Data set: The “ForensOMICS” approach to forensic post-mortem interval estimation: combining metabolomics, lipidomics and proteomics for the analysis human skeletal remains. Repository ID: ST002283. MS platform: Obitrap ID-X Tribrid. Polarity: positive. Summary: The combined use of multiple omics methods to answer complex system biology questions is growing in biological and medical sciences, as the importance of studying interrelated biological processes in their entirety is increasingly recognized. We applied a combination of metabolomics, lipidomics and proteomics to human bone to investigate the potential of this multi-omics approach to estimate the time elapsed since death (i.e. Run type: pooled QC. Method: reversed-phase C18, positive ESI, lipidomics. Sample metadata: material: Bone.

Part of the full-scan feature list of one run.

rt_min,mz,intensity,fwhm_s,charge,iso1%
2.05,746.5254,8.9e5,6,-,-
2.05,964.7133,8.8e5,6,-,-
2.05,483.4087,8.7e5,9,-,-
2.05,1052.7648,8.6e5,8,-,-
2.05,736.5328,8.1e5,6,-,-
2.05,880.6142,7.9e5,6,-,-
2.05,993.7474,7.5e5,6,-,-
2.05,1169.8519,7.2e5,6,-,-
2.05,832.6344,6.7e5,8,-,-
2.05,945.6498,6.2e5,5,2,89
2.05,684.5617,6.0e5,9,-,-
2.05,790.5508,5.9e5,6,-,-
2.05,861.6687,5.7e5,8,-,-
2.05,426.3430,5.6e5,6,-,-
2.05,775.9858,5.3e5,8,-,-
2.05,728.5878,5.2e5,9,-,-
2.05,620.4373,5.1e5,6,-,-
2.05,829.5904,5.1e5,5,-,-
2.07,865.5275,1.4e6,5,-,-
2.07,583.4097,6.9e5,10,-,-
2.07,549.0619,6.4e5,3,-,-
2.07,923.6365,6.2e5,9,-,-
2.08,784.5323,1.6e6,6,1,52
2.09,528.4091,1.2e6,6,1,20
2.09,484.3841,8.8e5,8,-,-
2.09,568.4000,8.1e5,7,-,-
2.09,580.4288,6.8e5,7,-,-
2.09,540.3317,6.5e5,5,1,48
2.09,576.4109,5.3e5,6,-,-
2.10,750.5480,2.2e6,5,1,51
2.10,992.7443,1.3e6,7,-,-
2.10,1080.7966,1.2e6,8,-,-
2.10,658.4738,9.9e5,4,-,-
2.10,624.4551,9.5e5,35,-,-
2.10,702.4995,9.4e5,5,-,-
2.10,1037.7740,8.7e5,6,-,-
2.10,866.0970,8.1e5,10,-,-
2.10,1184.8430,8.0e5,3,1,52
2.10,501.4417,6.3e5,3,-,-
2.10,532.3847,6.3e5,5,-,-
2.10,965.7162,5.9e5,7,-,-
2.10,772.5290,5.6e5,4,-,-
2.10,483.8785,5.3e5,12,-,-
2.11,382.3322,1.1e6,10,-,-
2.12,776.4732,1.5e6,6,1,47
2.12,468.3086,5.0e5,6,-,-
2.13,406.2803,1.6e6,5,1,21
2.13,361.2223,1.0e6,5,-,-
2.13,614.4472,6.9e5,8,-,-
2.13,395.2772,6.4e5,8,-,-
2.16,371.3275,6.9e5,5,-,-
2.16,383.2045,5.4e5,4,-,-
2.17,494.3240,1.5e6,6,1,25
2.17,732.4472,8.8e5,6,1,63
2.17,570.4206,8.5e5,6,-,-
2.17,554.3935,6.5e5,4,-,-
2.17,627.1018,6.5e5,3,-,-
2.17,440.3584,6.4e5,9,1,28
2.17,629.4384,6.3e5,5,-,-
2.17,544.3396,6.2e5,5,1,43
2.17,683.4335,5.7e5,4,-,-
2.17,680.8055,5.5e5,4,-,-
2.17,519.7112,5.1e5,7,-,-
2.19,397.3509,8.2e5,9,-,-
2.19,520.3558,7.2e5,3,1,48
2.20,639.4077,9.8e5,3,1,34
2.20,1168.8488,9.8e5,4,-,-
2.20,619.4389,9.6e5,3,-,-
2.20,561.3970,7.3e5,2,-,-
2.20,820.5983,7.1e5,6,-,-
2.20,688.4209,6.9e5,5,1,66
2.20,1184.8433,6.3e5,4,1,60
2.20,526.3948,6.2e5,7,-,-
2.20,531.3867,5.9e5,7,-,-
2.21,590.4260,1.9e6,5,1,33
2.21,425.2149,5.9e5,5,-,-
2.21,633.4102,5.1e5,5,-,-
2.22,403.2330,1.6e6,5,1,26
2.22,448.2907,1.6e6,5,1,24
2.24,546.3997,1.9e6,5,1,32
2.24,732.5463,1.2e6,8,1,33
2.24,672.5257,1.1e6,5,1,28
2.24,776.5720,9.9e5,7,-,-
2.24,834.6140,8.2e5,10,-,-
2.24,697.7538,7.3e5,3,1,42
2.26,688.5200,1.4e6,12,1,37
2.26,918.5145,1.2e6,5,1,44
2.29,502.3742,1.0e6,6,1,27
2.29,651.4538,5.7e5,6,-,-
2.29,878.5223,5.4e5,5,-,-
2.30,613.4420,8.0e5,5,-,-
2.30,730.5673,6.5e5,5,-,-
2.30,932.1367,5.9e5,6,2,71
2.31,639.4566,7.7e5,4,-,-
2.31,612.7607,6.0e5,6,-,-
2.35,445.1202,1.2e6,5,1,40
2.35,371.1018,1.2e6,5,1,38
2.35,637.4411,8.1e5,5,-,-
2.35,664.3933,6.1e5,4,-,-
2.35,458.3481,5.4e5,5,-,-
2.35,410.3633,5.2e5,11,-,-
2.35,642.1114,5.1e5,7,-,-
2.36,865.5953,1.7e6,2,2,91
2.36,515.5510,1.7e6,6,1,39
2.36,508.1883,1.6e6,5,1,43
2.36,507.2716,1.6e6,3,1,32
2.36,879.6106,1.4e6,3,2,92
2.36,583.0756,1.3e6,7,3,99
2.36,887.6085,1.3e6,5,2,91
2.36,568.4001,1.2e6,7,1,21
2.36,844.5872,1.2e6,7,-,-
2.36,597.7506,1.2e6,5,3,76
2.36,788.6084,1.1e6,6,1,45
2.36,557.4451,7.7e5,7,-,-
2.36,605.4235,7.4e5,2,-,-
2.36,561.3971,7.4e5,2,-,-
2.36,576.4958,7.3e5,5,-,-
2.36,909.6222,7.0e5,6,2,125
2.36,742.5098,6.4e5,6,1,44
2.36,531.3867,6.3e5,6,-,-
2.36,487.3609,6.2e5,2,-,-
2.36,846.6499,6.1e5,3,1,47
2.36,384.3267,5.9e5,4,-,-
2.36,924.6408,5.8e5,3,-,-
2.36,627.1016,5.6e5,7,3,88
2.36,663.4637,5.4e5,2,-,-
2.36,931.6345,5.0e5,9,-,-
2.37,554.0590,1.2e6,7,-,-
2.37,400.3426,1.0e6,7,1,24
2.41,568.7344,1.2e6,8,3,57
2.41,553.7249,1.2e6,7,-,-
2.41,620.3672,7.6e5,6,1,43
2.42,857.5979,1.5e6,5,1,54
2.42,904.6919,1.5e6,6,1,64
2.42,1036.7700,1.4e6,4,1,50
2.42,539.0497,1.4e6,7,-,-
2.42,949.7218,7.4e5,3,-,-
2.42,654.5297,6.7e5,8,-,-
2.42,642.4934,6.1e5,13,-,-
2.42,554.3932,6.1e5,8,-,-
2.43,702.5361,1.8e6,5,1,33
2.43,1080.7966,1.4e6,4,1,57
2.43,746.5621,1.2e6,15,-,-
2.43,1168.8486,1.2e6,8,1,75
2.43,1124.8231,1.2e6,5,1,84
2.43,608.4524,1.1e6,5,-,-
2.43,816.5717,9.5e5,3,1,44
2.43,1096.7917,9.1e5,4,1,55
2.43,790.5879,9.0e5,8,-,-
2.43,901.6243,9.0e5,5,-,-
2.43,1008.7389,8.8e5,5,1,59
2.43,1052.7651,8.4e5,4,1,69
2.43,674.4625,8.2e5,3,1,38
2.43,816.6401,7.8e5,9,-,-
2.43,920.6867,7.8e5,6,1,51
2.43,964.7135,7.6e5,6,1,70
2.43,1184.8437,7.5e5,3,1,78
2.43,1140.8179,7.4e5,4,1,68
2.43,753.4721,6.6e5,3,2,74
2.43,731.4585,5.8e5,4,-,-
2.44,517.3712,2.2e6,3,1,31
2.44,658.5098,2.2e6,12,1,30
2.44,531.3868,1.8e6,3,1,35
2.44,575.4129,1.7e6,3,1,38
2.44,426.3584,1.6e6,5,1,28
2.44,473.3451,1.5e6,3,1,25
2.44,561.3971,1.4e6,3,-,-
2.44,487.3609,1.4e6,3,1,27
2.44,619.4389,1.3e6,3,1,36
2.44,992.7440,1.3e6,9,1,56
2.44,818.5863,1.3e6,3,1,39
2.44,629.4383,1.2e6,7,1,46
2.44,663.4647,1.2e6,3,1,32
2.44,524.7085,9.1e5,8,3,55
2.44,581.2967,9.0e5,3,-,-
2.44,573.4512,8.8e5,5,1,35
2.44,707.4932,7.5e5,6,-,-
2.44,605.4232,7.5e5,3,-,-
2.44,924.1390,7.2e5,5,-,-
2.44,399.3585,7.0e5,4,-,-
2.44,647.4489,6.1e5,5,-,-
2.44,997.6968,6.0e5,3,-,-
2.44,945.6508,5.7e5,4,-,-
2.44,376.3195,5.7e5,5,-,-
2.44,751.5168,5.6e5,5,-,-
2.44,775.4843,5.6e5,8,-,-
2.44,1085.7519,5.3e5,3,-,-
2.44,526.3140,5.3e5,4,-,-
2.44,909.6484,5.2e5,4,-,-
2.44,437.2360,5.2e5,3,-,-
2.45,402.3582,2.2e6,4,-,-
2.45,644.4931,2.1e6,6,-,-
2.45,639.4872,1.6e6,6,1,41
2.45,576.3411,1.5e6,3,1,27
2.45,575.4664,1.4e6,6,1,42
2.45,939.7518,1.3e6,5,1,58
2.45,633.4690,1.3e6,8,1,47
2.45,443.3349,1.2e6,3,-,-
2.45,539.3840,1.2e6,8,3,55
2.45,641.4725,1.1e6,5,1,34
2.45,374.3036,9.3e5,3,-,-
2.45,454.2931,7.7e5,5,-,-
2.45,390.3350,7.6e5,2,-,-
2.45,589.4460,7.1e5,8,1,39
2.45,429.3190,6.9e5,3,-,-
2.45,399.3088,6.9e5,3,-,-
2.45,385.2268,6.5e5,7,-,-
2.45,393.2101,6.0e5,3,-,-
2.45,366.3372,6.0e5,7,-,-
2.45,591.4614,5.8e5,6,-,-
2.45,390.3009,5.7e5,3,-,-
2.45,607.4565,5.2e5,5,-,-
2.45,689.5227,5.2e5,4,-,-
2.45,661.4687,5.2e5,6,-,-
2.45,619.4904,9.9e5,4,-,-
2.45,510.0333,6.1e5,7,-,-
2.47,403.3612,5.4e5,4,-,-
2.48,352.3212,7.5e5,8,-,-
2.49,649.4637,5.5e5,6,-,-
2.50,360.3626,5.7e5,4,-,-
2.50,768.4886,5.6e5,5,-,-
2.50,356.3524,5.0e5,6,-,-
2.51,424.3634,1.4e6,7,1,28
2.51,532.3147,1.1e6,4,-,-
2.51,650.4387,1.1e6,5,-,-
2.51,398.3630,8.1e5,3,-,-
2.51,509.6986,6.0e5,10,-,-
2.51,808.5680,5.8e5,4,1,62
2.51,656.5443,5.6e5,7,-,-
2.51,480.3084,5.4e5,4,-,-
2.56,353.3528,2.0e6,6,1,23
2.56,510.3553,1.4e6,8,1,24
2.56,690.9956,1.3e6,5,-,-
2.56,367.3687,1.0e6,6,1,29
2.56,481.3483,7.4e5,6,-,-
2.56,363.3106,7.1e5,7,-,-
2.57,488.2890,8.7e5,6,1,39
2.57,420.3322,8.5e5,6,-,-
2.59,448.3635,8.7e5,5,1,31
2.62,1124.8225,2.1e6,3,1,46
2.62,948.7181,1.9e6,3,1,54
2.62,992.7440,1.9e6,3,1,55
2.62,904.6914,1.8e6,5,-,-
2.62,1168.8484,1.7e6,3,1,59
2.62,860.6652,1.6e6,3,-,-
2.62,964.7128,1.4e6,3,-,-
2.62,651.1210,1.4e6,5,-,-
2.62,844.0839,1.4e6,3,2,52
2.62,1052.7649,1.3e6,3,1,54
2.62,572.4318,1.3e6,11,-,-
2.62,665.7966,1.3e6,4,3,92
2.62,749.0375,1.3e6,4,-,-
2.62,967.6638,1.2e6,3,2,99
2.62,832.6343,1.2e6,5,-,-
2.62,876.6605,1.2e6,4,-,-
2.62,716.5517,1.1e6,3,-,-
2.62,788.6087,1.0e6,3,-,-
2.62,672.5258,1.0e6,3,1,30
2.62,771.0507,1.0e6,5,-,-
2.62,822.5730,1.0e6,3,-,-
2.62,732.5458,9.9e5,3,-,-
2.62,452.3948,9.2e5,3,-,-
2.62,466.4103,8.7e5,7,-,-
2.62,728.5881,8.5e5,3,-,-
2.62,380.3376,8.5e5,8,-,-
2.62,568.7345,8.5e5,8,-,-
2.62,520.3327,8.2e5,3,-,-
2.62,687.4320,8.1e5,6,1,29
2.62,1012.1911,8.1e5,3,2,84
2.62,680.4731,8.0e5,8,3,139
2.62,703.5385,7.9e5,3,-,-
2.62,513.4191,7.6e5,3,-,-
2.62,370.3685,7.6e5,6,-,-
2.62,989.6764,7.5e5,5,2,162
2.62,724.4994,7.5e5,3,-,-
2.62,910.1235,7.4e5,4,-,-
2.62,709.4453,7.4e5,3,1,39
2.62,776.5719,7.2e5,3,-,-
2.62,616.9592,7.2e5,7,-,-
2.62,866.5987,6.8e5,3,-,-
2.62,383.3427,6.7e5,6,-,-
2.62,753.4707,6.5e5,7,-,-
2.62,531.3863,6.5e5,5,-,-
2.62,921.6902,6.5e5,4,-,-
2.62,523.0010,6.5e5,4,-,-
2.62,775.9856,6.4e5,3,-,-
2.62,700.5564,6.2e5,6,1,56
2.62,665.9199,6.0e5,3,2,54
2.62,557.4446,5.9e5,6,-,-
2.62,673.4952,5.8e5,7,-,-
2.62,519.7113,5.8e5,5,-,-
2.62,487.3607,5.8e5,2,-,-
2.62,747.5658,5.7e5,5,-,-
2.62,797.9983,5.5e5,7,-,-
2.62,510.4365,5.4e5,8,-,-
2.62,355.0701,5.4e5,4,-,-
2.62,878.6376,5.4e5,5,-,-
2.62,506.3601,5.3e5,7,-,-
2.62,688.4837,5.2e5,5,-,-
2.62,1033.7028,5.2e5,3,-,-
2.62,541.4159,5.1e5,3,-,-
2.62,710.1568,5.1e5,7,3,118
2.63,1184.8430,2.1e6,2,1,73
2.63,1036.7700,1.8e6,3,1,61
2.63,537.1491,1.6e6,4,1,56
2.63,1080.7963,1.5e6,5,-,-
2.63,438.2982,1.5e6,5,1,28
2.63,666.4939,1.0e6,4,-,-
2.63,1008.7381,9.8e5,5,1,71
2.63,519.1387,8.1e5,4,-,-
2.63,598.0853,7.4e5,4,-,-
2.63,887.6087,6.4e5,5,-,-
2.63,695.1471,6.2e5,7,3,82
2.63,364.3424,6.2e5,6,-,-
2.64,480.3685,8.1e5,12,-,-
2.65,518.3688,1.5e6,6,-,-
2.65,636.4461,1.4e6,7,3,94
2.65,651.4545,1.1e6,6,3,64
2.68,1140.8179,2.1e6,2,1,64
2.68,923.6372,1.5e6,4,2,99
2.68,622.1045,1.4e6,11,3,78
2.68,945.6503,1.1e6,6,2,109
2.68,628.4994,7.3e5,11,-,-
2.68,523.3241,5.1e5,4,-,-
2.69,902.1260,1.8e6,10,-,-
2.71,621.7702,1.4e6,11,1,31
2.71,583.0753,8.2e5,8,-,-
2.72,1096.7918,2.0e6,10,1,64
2.72,901.6242,1.9e6,12,-,-
2.72,666.5215,1.0e6,7,-,-
2.75,592.4192,2.0e6,10,3,110
2.75,536.4033,9.5e5,9,2,34
2.77,578.4129,1.3e6,12,-,-
2.77,881.1159,6.5e5,14,-,-
2.79,796.5199,1.6e6,6,1,38
2.79,584.4731,7.3e5,10,-,-
2.80,650.4990,2.2e6,5,1,39
2.80,1168.8485,2.0e6,6,-,-
2.80,546.3530,1.7e6,5,1,34
2.80,680.5091,1.1e6,5,-,-
2.80,1125.8261,1.1e6,6,-,-
2.80,949.7215,1.1e6,6,-,-
2.80,1081.8002,1.1e6,6,1,40
2.80,865.5955,1.1e6,7,-,-
2.80,902.6274,1.1e6,12,-,-
2.80,732.5464,8.2e5,9,1,42
2.80,861.6687,8.1e5,6,1,33
2.80,834.6136,8.0e5,9,-,-
2.80,888.1104,7.9e5,6,-,-
2.80,817.6432,7.6e5,6,-,-
2.80,467.4364,7.3e5,3,-,-
2.80,684.5621,7.2e5,8,-,-
2.80,744.5828,7.1e5,6,1,47
2.80,909.6220,5.8e5,4,-,-
2.80,815.5779,5.5e5,5,-,-
2.80,797.9988,5.3e5,5,-,-
2.80,773.6181,5.3e5,5,-,-
2.80,640.5363,5.0e5,6,-,-
2.81,550.3864,1.1e6,7,1,31
2.81,354.3370,8.1e5,6,1,34
2.81,966.7185,7.5e5,5,-,-
2.81,584.4366,6.4e5,8,-,-
2.82,540.4470,1.5e6,5,-,-
2.82,593.0881,1.5e6,8,-,-
2.82,422.3846,1.1e6,6,-,-
2.82,358.3683,1.1e6,5,-,-
2.82,394.3530,1.0e6,25,-,-
2.82,703.5388,8.9e5,8,1,31
2.82,731.4583,7.6e5,6,-,-
2.82,601.4706,7.3e5,8,-,-
2.82,680.8058,6.7e5,4,-,-
2.82,779.0483,6.6e5,4,-,-
2.82,581.7025,5.6e5,3,-,-
2.82,508.3258,5.5e5,6,3,81
2.83,399.3950,5.8e5,5,-,-
2.83,534.7210,5.6e5,8,-,-
2.84,860.6653,1.9e6,6,-,-
2.84,1169.8517,1.6e6,6,1,34
2.84,568.4000,1.5e6,3,-,-
2.84,1184.8427,1.4e6,2,1,51
2.84,905.6950,1.2e6,8,1,27
2.84,844.5859,1.1e6,2,-,-
2.84,1010.7451,1.1e6,6,-,-
2.84,535.4220,1.1e6,5,1,30
2.84,793.5649,1.0e6,3,-,-
2.84,757.0358,9.5e5,5,-,-
2.84,753.4708,9.5e5,6,-,-
2.84,968.1647,9.4e5,2,-,-
2.84,621.3932,8.0e5,6,-,-
2.84,583.4102,7.9e5,7,-,-
2.84,700.5562,7.3e5,5,-,-
2.84,673.4961,7.2e5,7,-,-
2.84,612.7607,7.1e5,7,-,-
2.84,481.4518,6.9e5,5,-,-
2.84,775.9853,6.9e5,5,-,-
2.84,849.5983,6.6e5,3,-,-
2.84,888.6110,6.4e5,5,-,-
2.84,627.4360,6.4e5,5,-,-
2.84,612.5044,6.1e5,8,-,-
2.84,506.3932,6.0e5,9,-,-
